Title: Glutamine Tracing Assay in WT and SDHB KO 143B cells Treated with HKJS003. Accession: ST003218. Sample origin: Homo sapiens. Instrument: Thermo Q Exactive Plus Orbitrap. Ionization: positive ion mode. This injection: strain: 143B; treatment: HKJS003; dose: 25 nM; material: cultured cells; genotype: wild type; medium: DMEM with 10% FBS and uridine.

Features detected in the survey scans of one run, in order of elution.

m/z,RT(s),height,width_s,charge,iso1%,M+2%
185.129,369,3.5e4,23,-,-,-
241.216,369,3.3e4,39,-,-,-
216.160,369,3.2e4,20,-,-,-
186.061,369,2.6e4,6,-,-,-
197.154,369,2.5e4,10,-,-,-
198.149,369,2.5e4,13,-,-,-
267.072,370,1.1e5,16,-,-,-
150.078,370,9.1e4,22,-,-,-
245.090,370,8.4e4,16,-,-,-
157.061,370,8.1e4,17,-,-,-
186.944,370,8.0e4,20,-,-,-
166.975,370,4.1e4,23,-,-,-
140.959,370,2.7e4,14,-,-,-
117.066,370,2.5e4,9,-,-,-
147.055,370,2.5e4,17,-,-,-
168.077,372,5.2e4,35,-,-,-
84.056,372,3.5e4,19,-,-,-
283.046,372,2.8e4,10,-,-,-
102.067,372,2.8e4,19,-,-,-
107.086,372,2.4e4,14,-,-,-
78.956,373,4.5e4,42,-,-,-
205.119,373,4.3e4,13,-,-,-
207.018,373,3.1e4,22,-,-,-
84.064,373,3.0e4,14,-,-,-
275.091,373,3.0e4,12,-,-,-
211.169,373,2.7e4,16,-,-,-
170.118,375,1.6e5,16,-,-,-
182.048,375,1.5e5,15,-,-,-
212.033,375,6.4e4,43,-,-,-
168.946,375,4.4e4,22,-,-,-
393.298,375,3.4e4,19,-,-,-
212.129,375,3.2e4,9,-,-,-
133.086,375,2.7e4,16,-,-,-
148.087,375,2.7e4,7,-,-,-
250.892,375,2.4e4,10,-,-,-
144.928,376,2.5e5,26,-,-,-
74.099,376,8.3e4,32,-,-,-
122.007,376,7.2e4,22,-,-,-
234.918,376,6.1e4,19,-,-,-
186.113,376,5.9e4,26,-,-,-
